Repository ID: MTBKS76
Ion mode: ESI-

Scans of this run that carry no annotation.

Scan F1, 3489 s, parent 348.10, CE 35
Product m/z	INTENSITY
305.05	7.0
304.05	97.2
290.83	35.4
278.98	4.2
208.10	4.2
206.99	100.0

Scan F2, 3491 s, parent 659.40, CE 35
Product m/z	INTENSITY
600.42	34.3
599.33	100.0

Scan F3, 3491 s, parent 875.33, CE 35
Product m/z	INTENSITY
828.76	77.2
828.10	9.2
727.82	100.0
709.97	18.9
668.14	12.1
625.78	4.7

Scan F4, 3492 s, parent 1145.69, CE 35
Product m/z	INTENSITY
1125.59	8.7
1120.85	12.0
1115.23	4.9
1110.33	2.9
1099.40	11.9
1098.75	60.5
1096.90	3.6
1086.79	3.9
1081.46	30.5
1079.01	10.6
1076.02	8.6
1041.71	41.6
1041.04	100.0
1026.13	4.6
1008.07	4.7
992.16	12.9
872.55	2.3
857.00	14.7
845.29	5.5
836.72	6.4
563.61	5.5

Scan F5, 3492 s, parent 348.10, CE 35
Product m/z	INTENSITY
304.95	6.4
303.98	100.0
290.89	30.4
278.94	3.4
208.01	4.3
206.98	91.7

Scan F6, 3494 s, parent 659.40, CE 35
Product m/z	INTENSITY
613.21	3.0
600.31	36.7
599.30	100.0
589.92	2.4

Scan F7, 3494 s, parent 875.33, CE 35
Product m/z	INTENSITY
828.75	79.2
828.07	9.8
727.82	100.0
710.07	23.9
668.06	11.7
625.86	7.0

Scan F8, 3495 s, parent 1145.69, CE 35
Product m/z	INTENSITY
1125.94	4.5
1124.70	7.9
1100.33	2.1
1099.68	4.4
1098.95	25.8
1097.98	20.2
1081.64	10.6
1081.04	11.4
1068.33	5.7
1055.99	8.9
1053.31	4.4
1051.87	2.3
1041.28	100.0
1038.56	4.3
991.66	3.1
857.48	2.1
833.40	6.9
399.12	8.7
386.40	7.4

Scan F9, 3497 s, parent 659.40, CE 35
Product m/z	INTENSITY
613.47	2.2
600.26	31.4
599.30	100.0
589.96	2.3

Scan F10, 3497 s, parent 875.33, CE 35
Product m/z	INTENSITY
828.78	69.3
828.13	12.0
727.83	100.0
710.15	21.1
668.12	9.4
625.64	4.0

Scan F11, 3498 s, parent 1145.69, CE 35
Product m/z	INTENSITY
1130.51	5.2
1123.16	4.2
1122.15	8.8
1119.58	2.9
1102.64	3.4
1099.63	19.7
1098.82	74.4
1097.39	4.7
1081.31	28.0
1065.54	4.0
1060.21	3.0
1057.54	5.6
1054.37	4.0
1046.30	2.5
1042.25	3.2
1041.24	100.0
1009.44	4.0
923.63	5.5
922.90	8.0
904.83	2.8
902.87	3.6
888.25	4.7
770.01	2.7
733.56	3.6
677.19	7.7
529.65	3.7
460.24	3.5

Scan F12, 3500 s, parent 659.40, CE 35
Product m/z	INTENSITY
600.30	30.0
599.33	100.0

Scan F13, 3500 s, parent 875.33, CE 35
Product m/z	INTENSITY
828.76	75.8
828.08	9.8
727.85	100.0
709.97	20.7
668.15	11.2
625.74	5.0

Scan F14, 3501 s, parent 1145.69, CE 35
Product m/z	INTENSITY
1124.13	6.2
1099.87	2.3
1098.91	64.9
1097.58	5.1
1096.88	4.8
1086.25	3.0
1081.42	41.5
1079.01	5.4
1077.02	7.0
1041.26	100.0
1034.48	6.1
1008.44	4.3
1007.64	5.8
921.16	2.8
885.98	5.1
857.60	2.3
835.22	2.3
702.95	2.2
604.81	3.2
578.84	2.5

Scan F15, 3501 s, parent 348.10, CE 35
Product m/z	INTENSITY
305.01	7.2
304.01	100.0
290.88	33.4
278.87	2.6
207.97	4.0
206.97	91.7

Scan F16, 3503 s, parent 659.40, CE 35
Product m/z	INTENSITY
600.40	36.3
599.32	100.0

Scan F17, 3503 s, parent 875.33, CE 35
Product m/z	INTENSITY
828.78	77.1
828.12	13.4
810.80	3.1
727.84	100.0
727.21	7.5
710.08	24.1
668.11	10.1
625.64	4.6

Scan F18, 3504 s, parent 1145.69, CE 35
Product m/z	INTENSITY
1126.21	10.3
1121.77	14.1
1112.99	4.2
1100.32	12.5
1098.78	37.4
1095.28	6.5
1081.62	43.9
1065.95	11.2
1052.48	9.7
1046.53	7.4
1041.24	100.0
1008.90	17.1
989.27	4.7
988.37	3.3
981.06	9.5
937.65	3.7
920.98	5.3
902.36	6.9
872.32	4.8
764.32	6.3
752.46	2.9
730.13	2.9
718.65	9.4
649.15	8.2
460.90	3.8
404.91	4.4
355.14	8.5

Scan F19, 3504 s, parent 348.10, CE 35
Product m/z	INTENSITY
304.96	8.0
304.01	95.0
290.97	31.3
278.95	3.0
208.01	5.0
206.92	100.0

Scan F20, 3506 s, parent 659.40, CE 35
Product m/z	INTENSITY
613.26	2.0
600.31	34.7
599.30	100.0
589.92	2.3

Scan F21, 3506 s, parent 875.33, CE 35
Product m/z	INTENSITY
828.66	98.2
727.92	100.0
727.30	8.9
710.09	28.3
668.08	11.2
625.90	3.7

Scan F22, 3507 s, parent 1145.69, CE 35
Product m/z	INTENSITY
1127.51	14.8
1102.22	5.4
1099.23	11.5
1098.44	28.3
1097.28	7.1
1092.12	6.7
1082.53	6.0
1081.39	17.5
1078.65	7.6
1076.59	2.1
1066.00	5.0
1055.52	7.7
1051.98	6.9
1041.22	100.0
1027.42	2.4
1008.24	7.7
989.86	4.8
949.15	2.5
930.49	3.2
907.28	6.8
857.23	8.5
564.19	3.4
354.89	4.1

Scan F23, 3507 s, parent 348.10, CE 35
Product m/z	INTENSITY
305.10	7.4
304.00	100.0
290.95	31.8
278.94	2.1
207.94	4.9
206.94	98.7

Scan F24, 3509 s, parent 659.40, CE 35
Product m/z	INTENSITY
600.30	34.9
599.33	100.0
589.85	2.0

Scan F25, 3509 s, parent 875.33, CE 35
Product m/z	INTENSITY
828.78	65.0
828.06	18.3
727.79	100.0
710.01	22.1
668.11	8.8
625.83	5.7

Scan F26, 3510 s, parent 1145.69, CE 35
Product m/z	INTENSITY
1127.46	2.9
1124.33	2.7
1120.63	4.3
1101.18	6.2
1100.20	3.1
1099.09	31.2
1098.15	29.4
1084.20	4.7
1081.37	20.2
1076.97	2.5
1073.52	8.5
1059.51	2.4
1056.24	4.4
1055.15	5.3
1053.66	3.5
1041.17	100.0
1022.11	3.2
1005.90	2.7
975.15	2.2
926.59	3.1
923.30	2.5
914.49	2.6
888.94	2.7
857.19	7.6
834.01	3.5
794.75	3.6
700.13	2.9
695.45	2.6

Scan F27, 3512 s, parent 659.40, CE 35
Product m/z	INTENSITY
600.28	34.7
599.27	100.0

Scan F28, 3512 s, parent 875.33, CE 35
Product m/z	INTENSITY
828.75	87.9
827.34	3.2
810.71	3.5
727.82	100.0
710.02	18.9
668.11	9.3
625.86	3.0

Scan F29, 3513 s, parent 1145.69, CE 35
Product m/z	INTENSITY
1128.29	2.9
1123.90	2.3
1100.52	7.5
1099.28	31.6
1098.46	26.3
1086.28	4.1
1081.45	26.9
1076.34	3.2
1060.73	2.2
1058.52	3.4
1053.42	4.2
1042.00	3.6
1041.13	100.0
1030.73	3.5
993.58	2.7
985.23	3.4
963.63	3.5
941.22	2.4
924.60	2.1
904.51	5.1
902.52	2.4
857.23	7.3
803.98	3.1
734.30	3.0
710.29	5.1
631.05	2.1
604.55	2.3

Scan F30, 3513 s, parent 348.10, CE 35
Product m/z	INTENSITY
305.06	9.4
304.01	100.0
290.86	32.8
278.98	3.8
208.09	4.4
206.99	89.0
